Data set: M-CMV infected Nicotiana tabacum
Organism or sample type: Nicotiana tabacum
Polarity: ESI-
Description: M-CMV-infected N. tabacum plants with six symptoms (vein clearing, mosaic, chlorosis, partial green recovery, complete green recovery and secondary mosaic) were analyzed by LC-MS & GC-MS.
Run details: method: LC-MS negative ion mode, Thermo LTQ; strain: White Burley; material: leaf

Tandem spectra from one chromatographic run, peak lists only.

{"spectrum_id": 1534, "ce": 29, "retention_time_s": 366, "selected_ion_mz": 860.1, "peakList": [[784.6, 100], [725.6, 75], [727.9, 46], [769.8, 45], [698.5, 43], [770.9, 27], [699.6, 24], [728.8, 16], [796.6, 14], [726.7, 11], [711.4, 10], [712.6, 9], [836.5, 8], [724.0, 7], [816.3, 7], [782.4, 5], [738.4, 5], [841.9, 4], [697.0, 4], [823.8, 4], [832.1, 3], [640.8, 3], [840.8, 3], [787.1, 3], [752.9, 3], [829.2, 3], [709.7, 2], [797.5, 2]]}

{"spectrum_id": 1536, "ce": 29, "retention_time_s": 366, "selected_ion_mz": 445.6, "peakList": [[313.2, 100], [415.5, 42], [314.3, 23], [331.2, 19], [427.5, 14], [416.5, 14], [190.9, 12], [428.5, 6], [332.2, 5], [295.3, 5]]}

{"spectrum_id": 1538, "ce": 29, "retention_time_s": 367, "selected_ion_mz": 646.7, "peakList": [[390.5, 100], [616.8, 76], [365.3, 55], [627.7, 41], [364.4, 40], [628.8, 30], [617.8, 30], [614.8, 29], [391.5, 27], [263.2, 22], [616.0, 21], [406.6, 17], [598.7, 16], [366.4, 13], [347.3, 10], [629.8, 7], [599.9, 7], [237.3, 6], [392.6, 6], [264.3, 5], [407.6, 4], [348.4, 4], [614.1, 3], [367.4, 3], [261.1, 2], [388.5, 2]]}

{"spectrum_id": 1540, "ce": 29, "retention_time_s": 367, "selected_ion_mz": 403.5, "peakList": [[387.3, 100], [313.3, 81], [388.3, 32], [331.4, 16], [314.3, 15], [148.9, 10], [332.5, 4], [255.4, 2]]}

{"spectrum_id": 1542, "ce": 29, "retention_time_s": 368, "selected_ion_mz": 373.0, "peakList": [[341.3, 100], [359.3, 32], [354.4, 7], [331.3, 7], [355.4, 7], [342.3, 5], [360.4, 3], [356.2, 2]]}

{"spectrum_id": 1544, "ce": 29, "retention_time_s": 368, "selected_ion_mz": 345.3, "peakList": [[313.4, 100], [331.2, 28], [314.3, 23], [332.3, 8]]}

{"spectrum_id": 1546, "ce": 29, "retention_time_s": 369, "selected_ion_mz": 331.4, "peakList": [[313.2, 100], [331.3, 25], [314.2, 25]]}

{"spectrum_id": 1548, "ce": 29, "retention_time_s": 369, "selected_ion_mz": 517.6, "peakList": [[427.4, 100], [385.3, 74], [428.4, 33], [386.4, 18], [517.5, 6], [341.4, 3], [487.4, 3], [501.6, 2]]}

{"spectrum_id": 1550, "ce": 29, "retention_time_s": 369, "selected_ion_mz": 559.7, "peakList": [[427.5, 100], [428.4, 29]]}

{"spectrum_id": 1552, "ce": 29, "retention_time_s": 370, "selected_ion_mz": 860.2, "peakList": [[784.7, 100], [725.5, 92], [699.8, 35], [727.8, 25], [698.7, 23], [769.8, 22], [726.5, 14], [784.1, 14], [697.6, 13], [728.8, 10], [770.8, 8], [769.2, 5], [712.2, 4], [713.0, 3], [840.8, 3], [785.3, 3], [771.5, 3], [798.7, 3], [781.7, 2], [749.6, 2], [703.5, 2], [723.5, 2]]}

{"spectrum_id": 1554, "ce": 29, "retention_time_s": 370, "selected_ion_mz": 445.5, "peakList": [[313.2, 100], [415.5, 40], [314.3, 22], [331.3, 19], [427.5, 14], [416.4, 13], [191.0, 13], [295.2, 5], [428.5, 5], [332.4, 5]]}

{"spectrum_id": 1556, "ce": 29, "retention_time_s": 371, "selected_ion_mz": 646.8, "peakList": [[390.5, 100], [616.8, 71], [365.4, 52], [627.7, 39], [364.5, 35], [617.8, 34], [614.9, 29], [628.7, 27], [391.5, 27], [263.2, 22], [615.9, 21], [406.5, 19], [598.8, 14], [366.5, 13], [347.4, 11], [629.9, 9], [599.8, 6], [237.4, 6], [407.6, 5], [392.5, 5], [264.3, 5], [614.1, 4], [367.4, 3], [348.5, 3]]}

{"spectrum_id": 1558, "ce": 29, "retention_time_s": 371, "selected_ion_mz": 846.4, "peakList": [[725.7, 100], [784.6, 94], [699.5, 34], [726.6, 20], [769.8, 12], [698.8, 9], [769.2, 6], [713.6, 6], [770.7, 4], [755.6, 4], [714.7, 2]]}

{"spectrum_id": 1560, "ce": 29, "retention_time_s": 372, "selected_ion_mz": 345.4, "peakList": [[313.3, 100], [331.4, 29], [314.3, 23], [332.4, 6]]}

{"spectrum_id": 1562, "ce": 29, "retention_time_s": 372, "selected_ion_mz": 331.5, "peakList": [[313.3, 100], [331.3, 25], [314.3, 22]]}

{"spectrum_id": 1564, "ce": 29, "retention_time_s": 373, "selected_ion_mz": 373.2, "peakList": [[341.3, 100], [359.3, 39], [342.3, 30], [355.3, 9], [331.4, 8], [360.5, 7], [373.2, 6], [328.8, 6], [356.3, 5], [354.1, 3]]}

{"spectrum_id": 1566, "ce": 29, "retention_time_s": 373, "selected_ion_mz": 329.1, "peakList": [[311.2, 100], [255.2, 28], [312.3, 27], [329.4, 14], [310.3, 9], [285.0, 8], [296.3, 8], [297.2, 4], [293.2, 4], [285.8, 4], [295.3, 3], [327.0, 2], [282.5, 2]]}

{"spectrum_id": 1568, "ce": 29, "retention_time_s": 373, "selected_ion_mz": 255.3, "peakList": [[255.2, 100], [237.2, 14], [238.2, 2]]}

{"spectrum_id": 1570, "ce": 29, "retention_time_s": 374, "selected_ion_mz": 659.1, "peakList": [[255.2, 100], [627.7, 13], [641.7, 5], [585.0, 2], [328.8, 2]]}

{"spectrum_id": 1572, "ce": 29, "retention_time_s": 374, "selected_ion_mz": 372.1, "peakList": [[341.4, 100], [359.5, 37], [355.4, 18], [353.3, 12], [354.3, 4], [313.4, 2]]}

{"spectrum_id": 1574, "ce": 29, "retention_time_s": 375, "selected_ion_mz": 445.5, "peakList": [[313.3, 100], [415.5, 40], [314.4, 20], [331.4, 18], [427.4, 14], [191.0, 12], [416.4, 9], [295.2, 5], [332.3, 5], [428.5, 4]]}

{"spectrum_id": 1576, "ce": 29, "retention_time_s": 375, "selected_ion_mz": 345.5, "peakList": [[313.3, 100], [331.3, 28], [314.3, 22], [332.3, 7]]}

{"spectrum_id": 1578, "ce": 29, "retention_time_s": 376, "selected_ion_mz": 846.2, "peakList": [[784.7, 100], [725.6, 94], [699.5, 36], [726.6, 19], [769.6, 14], [698.7, 5], [768.9, 3]]}

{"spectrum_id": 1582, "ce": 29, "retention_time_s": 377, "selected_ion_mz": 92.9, "peakList": [[92.8, 100], [71.9, 1]]}

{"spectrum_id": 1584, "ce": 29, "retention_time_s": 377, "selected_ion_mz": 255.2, "peakList": [[255.2, 100], [237.2, 24], [234.4, 4], [238.2, 4], [236.6, 4], [209.6, 3], [210.9, 3], [235.2, 2], [195.3, 2], [223.0, 2], [193.1, 2], [162.1, 2], [88.9, 1], [228.8, 1], [155.2, 1], [141.9, 1], [160.0, 1], [141.2, 1], [210.2, 1], [208.0, 1], [212.2, 1], [168.9, 1], [180.9, 1]]}

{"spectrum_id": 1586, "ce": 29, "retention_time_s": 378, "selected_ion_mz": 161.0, "peakList": [[130.9, 100], [116.9, 73], [132.8, 57], [88.9, 51], [96.8, 35], [72.9, 33], [100.8, 28], [112.7, 26], [142.9, 25], [84.9, 23], [161.0, 19], [114.9, 17], [82.8, 15], [98.8, 14], [58.8, 13], [70.8, 9], [86.7, 9], [80.8, 7], [128.7, 7], [102.8, 7], [115.7, 5], [130.0, 4], [142.2, 4], [124.9, 3], [140.8, 3], [74.8, 2], [117.8, 2], [143.8, 2]]}

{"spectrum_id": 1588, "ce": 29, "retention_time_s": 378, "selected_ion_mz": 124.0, "peakList": [[123.9, 100], [61.7, 62], [79.8, 43], [90.8, 26], [104.8, 19], [79.0, 16], [91.8, 14], [96.8, 11], [103.7, 7], [105.9, 4], [59.8, 3], [59.0, 3], [107.9, 2], [109.0, 2]]}

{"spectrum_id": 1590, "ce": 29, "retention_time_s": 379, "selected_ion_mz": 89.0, "peakList": [[88.8, 100], [58.9, 1]]}

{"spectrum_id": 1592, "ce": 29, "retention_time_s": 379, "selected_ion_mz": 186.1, "peakList": [[167.0, 100], [165.9, 52], [147.0, 51], [168.1, 44], [147.9, 43], [125.0, 37], [123.9, 31], [91.9, 23], [140.9, 21], [92.8, 20], [90.9, 18], [123.1, 15], [121.9, 13], [149.0, 13], [145.8, 12], [116.8, 12], [155.0, 11], [115.9, 11], [140.3, 11], [89.8, 11], [136.0, 11], [134.9, 10], [121.0, 9], [154.0, 7], [141.9, 6], [169.0, 6], [153.0, 5], [115.0, 5]]}

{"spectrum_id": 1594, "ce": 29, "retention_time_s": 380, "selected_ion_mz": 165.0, "peakList": [[136.8, 100], [132.9, 77], [148.9, 74], [120.7, 68], [165.0, 55], [92.9, 53], [100.9, 47], [74.8, 34], [99.9, 31], [147.0, 27], [73.7, 27], [86.7, 26], [136.1, 26], [101.8, 19], [131.8, 15], [91.7, 14], [84.9, 13], [133.8, 12], [60.8, 12], [135.0, 11], [121.9, 11], [102.8, 11], [83.9, 11], [119.9, 9], [118.7, 9], [88.7, 8], [70.7, 8], [114.9, 8]]}

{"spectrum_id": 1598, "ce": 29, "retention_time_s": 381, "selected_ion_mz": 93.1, "peakList": [[92.8, 100], [92.0, 12]]}

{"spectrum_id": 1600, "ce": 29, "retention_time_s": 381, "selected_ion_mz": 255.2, "peakList": [[255.4, 100], [237.2, 23], [211.4, 10], [210.6, 8], [193.2, 6], [247.6, 6], [236.5, 6], [241.0, 4], [227.2, 3], [214.9, 2], [160.0, 2], [238.2, 2], [213.2, 2], [214.0, 2], [80.9, 2], [235.6, 1], [212.3, 1], [191.9, 1], [223.1, 1], [209.1, 1], [225.2, 1], [124.8, 1], [219.1, 1], [240.3, 1], [171.0, 1], [179.0, 1], [148.2, 1], [183.8, 1]]}

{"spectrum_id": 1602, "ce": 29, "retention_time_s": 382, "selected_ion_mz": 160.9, "peakList": [[130.9, 100], [132.8, 66], [116.8, 56], [88.9, 36], [96.8, 33], [112.9, 33], [72.9, 30], [100.8, 27], [142.7, 23], [160.9, 22], [84.8, 16], [114.9, 16], [82.8, 14], [58.7, 11], [98.9, 11], [86.9, 7], [130.0, 7], [102.9, 7], [70.8, 6], [128.9, 6], [80.7, 6], [124.9, 5], [141.0, 3], [74.8, 3]]}

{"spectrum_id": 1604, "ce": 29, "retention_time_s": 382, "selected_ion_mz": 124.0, "peakList": [[123.9, 100], [61.7, 95], [79.6, 71], [105.0, 57], [90.8, 22], [103.8, 19], [92.9, 16], [96.9, 10], [60.0, 8], [105.9, 7], [91.9, 6], [76.9, 4], [93.9, 3], [94.9, 2]]}

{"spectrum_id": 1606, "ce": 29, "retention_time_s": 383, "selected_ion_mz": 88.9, "peakList": [[88.7, 100], [87.8, 12]]}

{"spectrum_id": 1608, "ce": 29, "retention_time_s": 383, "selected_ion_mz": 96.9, "peakList": [[96.6, 100], [52.6, 3]]}

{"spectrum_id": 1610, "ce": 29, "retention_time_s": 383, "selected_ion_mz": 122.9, "peakList": [[122.9, 100], [77.7, 7], [104.1, 5], [90.6, 4], [104.9, 4], [58.8, 3], [94.9, 2]]}

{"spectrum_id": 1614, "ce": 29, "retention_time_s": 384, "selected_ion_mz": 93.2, "peakList": [[92.8, 100], [72.8, 1]]}

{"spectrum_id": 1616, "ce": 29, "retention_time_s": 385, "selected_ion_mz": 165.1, "peakList": [[136.9, 100], [132.8, 66], [120.8, 51], [148.8, 48], [92.8, 39], [101.0, 37], [133.9, 37], [135.8, 31], [73.8, 28], [86.8, 28], [164.9, 26], [146.9, 24], [74.6, 21], [100.1, 20], [132.0, 18], [118.9, 16], [101.9, 13], [102.9, 13], [75.8, 13], [149.9, 12], [60.8, 11], [119.8, 10], [147.8, 9], [59.7, 9], [83.9, 8], [91.8, 8], [145.8, 8], [121.8, 7]]}

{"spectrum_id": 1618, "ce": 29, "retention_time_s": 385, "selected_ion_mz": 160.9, "peakList": [[130.9, 100], [116.8, 79], [132.8, 69], [88.9, 33], [96.8, 32], [100.8, 31], [72.7, 31], [160.8, 27], [112.8, 22], [142.9, 21], [114.8, 13], [58.9, 13], [82.9, 12], [130.1, 12], [84.8, 11], [86.7, 11], [70.8, 10], [98.7, 9], [102.9, 7], [128.8, 7], [115.7, 6], [117.9, 6], [80.7, 6], [124.8, 4], [142.1, 4], [120.8, 3], [146.9, 2], [128.0, 2]]}

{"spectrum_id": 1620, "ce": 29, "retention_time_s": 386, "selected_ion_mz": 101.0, "peakList": [[100.8, 100], [56.8, 1], [70.9, 1]]}

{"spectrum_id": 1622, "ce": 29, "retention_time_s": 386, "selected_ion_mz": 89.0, "peakList": [[88.8, 100], [74.9, 1]]}

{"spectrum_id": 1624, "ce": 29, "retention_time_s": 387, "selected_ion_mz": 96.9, "peakList": [[96.8, 100], [52.6, 3]]}

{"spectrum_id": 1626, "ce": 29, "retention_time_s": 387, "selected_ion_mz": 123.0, "peakList": [[122.9, 100], [105.0, 9], [104.0, 5], [77.9, 5], [93.9, 3], [58.9, 3], [59.8, 2], [90.9, 2]]}

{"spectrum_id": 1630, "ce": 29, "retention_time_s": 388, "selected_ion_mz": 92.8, "peakList": [[92.8, 100], [77.9, 1]]}

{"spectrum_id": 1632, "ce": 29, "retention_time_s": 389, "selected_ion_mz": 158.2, "peakList": [[158.0, 100], [112.9, 2], [139.1, 2], [114.8, 1], [140.9, 1], [97.0, 1], [113.9, 1], [140.0, 1]]}

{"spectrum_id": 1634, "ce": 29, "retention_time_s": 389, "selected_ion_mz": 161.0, "peakList": [[130.9, 100], [116.8, 81], [132.9, 49], [100.8, 34], [72.8, 31], [160.8, 30], [88.8, 27], [96.8, 27], [142.8, 24], [58.8, 20], [112.8, 20], [132.3, 17], [114.9, 17], [84.7, 13], [98.8, 12], [120.9, 11], [129.9, 9], [82.7, 8], [102.8, 8], [70.8, 8], [128.8, 7], [117.9, 7], [86.8, 5], [134.1, 4], [141.9, 2], [75.0, 2]]}

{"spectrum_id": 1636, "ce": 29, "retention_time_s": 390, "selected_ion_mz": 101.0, "peakList": [[100.7, 100], [81.7, 1], [91.0, 1]]}

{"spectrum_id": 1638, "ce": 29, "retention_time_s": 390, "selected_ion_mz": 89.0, "peakList": [[88.8, 100], [88.0, 10]]}

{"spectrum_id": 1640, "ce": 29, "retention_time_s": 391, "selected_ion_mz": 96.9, "peakList": [[96.9, 100], [52.7, 4]]}

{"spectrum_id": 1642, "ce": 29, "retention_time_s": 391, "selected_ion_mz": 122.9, "peakList": [[122.8, 100], [104.9, 6], [103.8, 5], [90.8, 4], [59.8, 3], [58.8, 3], [77.8, 3], [105.8, 2], [93.9, 2]]}
